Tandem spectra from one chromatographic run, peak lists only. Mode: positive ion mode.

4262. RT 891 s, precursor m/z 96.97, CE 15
(52.92 15%)
(65.60 13%)
(77.08 100%)

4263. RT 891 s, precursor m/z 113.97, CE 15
(53.33 100%)

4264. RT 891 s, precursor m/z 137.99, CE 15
(69.34 100%)
(71.96 4%)
(96.97 22%)
(98.96 6%)
(98.99 7%)
(100.97 5%)
(116.26 28%)

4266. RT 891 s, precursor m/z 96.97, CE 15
(52.19 34%)
(53.45 51%)
(72.41 24%)
(74.92 21%)
(76.36 29%)
(76.81 38%)
(78.44 63%)
(85.58 100%)
(89.52 43%)
(91.23 36%)

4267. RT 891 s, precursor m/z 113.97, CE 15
(70.87 46%)
(74.33 100%)
(74.47 30%)

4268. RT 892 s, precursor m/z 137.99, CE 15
(58.28 100%)
(99.23 99%)
(100.96 58%)

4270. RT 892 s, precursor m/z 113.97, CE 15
(88.14 77%)
(88.41 100%)

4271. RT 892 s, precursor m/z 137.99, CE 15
(96.97 100%)
(98.96 51%)
(98.97 83%)

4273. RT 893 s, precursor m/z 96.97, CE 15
(56.03 13%)
(66.38 51%)
(71.75 65%)
(75.63 17%)
(76.06 40%)
(84.46 17%)
(84.74 9%)
(87.01 13%)
(88.89 10%)
(90.39 100%)

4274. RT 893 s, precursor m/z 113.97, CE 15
(82.56 100%)
(114.10 56%)

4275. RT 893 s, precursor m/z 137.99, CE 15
(96.97 86%)
(98.96 100%)

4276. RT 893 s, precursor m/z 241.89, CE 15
(93.88 11%)
(103.68 100%)
(113.97 8%)
(114.96 6%)
(135.54 52%)
(142.92 6%)
(153.87 6%)
(167.89 8%)
(171.86 9%)
(185.90 6%)

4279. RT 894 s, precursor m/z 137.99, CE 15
(98.97 100%)

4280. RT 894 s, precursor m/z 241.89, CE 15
(96.97 35%)
(105.98 35%)
(113.97 33%)
(137.90 23%)
(140.92 41%)
(153.95 37%)
(155.86 36%)
(179.37 100%)
(200.91 31%)
(227.80 54%)

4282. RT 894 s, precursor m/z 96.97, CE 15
(50.93 19%)
(55.90 23%)
(59.05 68%)
(65.78 22%)
(77.34 100%)
(79.00 17%)
(81.37 15%)
(82.39 15%)
(92.92 16%)
(93.70 15%)

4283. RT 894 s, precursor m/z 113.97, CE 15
(63.38 54%)
(94.79 100%)

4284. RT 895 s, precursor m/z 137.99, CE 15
(58.08 12%)
(97.86 12%)
(98.97 31%)
(126.60 100%)
(129.58 11%)

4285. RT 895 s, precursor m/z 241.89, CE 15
(72.95 76%)
(114.96 10%)
(135.22 12%)
(143.68 15%)
(158.90 10%)
(163.92 14%)
(186.92 9%)
(206.81 11%)
(207.57 12%)
(239.75 100%)

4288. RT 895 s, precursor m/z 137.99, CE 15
(86.85 100%)
(86.86 9%)
(96.97 10%)
(97.97 7%)
(117.98 27%)

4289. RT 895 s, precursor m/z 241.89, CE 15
(96.97 63%)
(118.05 100%)
(131.07 47%)
(132.07 71%)
(138.96 50%)
(155.87 71%)
(158.44 47%)
(158.90 63%)
(172.86 75%)
(183.02 55%)

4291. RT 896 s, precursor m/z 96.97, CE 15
(54.09 21%)
(59.27 42%)
(59.77 24%)
(63.47 81%)
(73.02 22%)
(77.67 100%)
(82.31 67%)

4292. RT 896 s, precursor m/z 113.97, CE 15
(72.94 27%)
(88.84 100%)
(94.68 15%)
(111.26 52%)

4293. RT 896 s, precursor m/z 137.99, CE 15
(51.61 68%)
(96.96 100%)
(97.97 77%)

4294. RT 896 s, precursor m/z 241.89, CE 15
(96.48 74%)
(119.11 56%)
(140.88 88%)
(143.88 57%)
(143.95 53%)
(151.90 51%)
(172.87 100%)
(174.87 37%)
(184.87 37%)
(239.85 43%)

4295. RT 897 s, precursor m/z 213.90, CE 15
(129.96 11%)
(133.91 13%)
(133.94 27%)
(135.99 18%)
(136.18 30%)
(139.46 15%)
(139.87 15%)
(156.52 100%)
(167.09 18%)
(193.94 13%)

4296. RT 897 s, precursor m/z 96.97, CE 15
(65.09 62%)
(71.76 54%)
(82.35 44%)
(84.78 100%)

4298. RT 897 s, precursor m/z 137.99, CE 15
(95.99 56%)
(96.97 100%)
(98.97 96%)

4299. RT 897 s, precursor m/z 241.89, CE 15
(55.94 51%)
(64.72 41%)
(124.88 44%)
(138.88 40%)
(155.87 90%)
(161.91 39%)
(172.87 100%)
(173.86 83%)
(191.09 49%)
(222.84 92%)

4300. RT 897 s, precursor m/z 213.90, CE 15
(73.95 35%)
(79.19 27%)
(90.91 35%)
(91.04 55%)
(93.36 89%)
(133.94 28%)
(154.98 37%)
(155.86 100%)
(174.08 28%)
(185.14 55%)

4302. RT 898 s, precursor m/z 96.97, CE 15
(61.94 100%)
(66.05 15%)
(68.55 23%)
(70.03 4%)
(70.12 9%)
(74.25 6%)
(77.62 14%)
(87.51 5%)
(94.54 9%)

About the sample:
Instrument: Waters SYNAPT G2-S
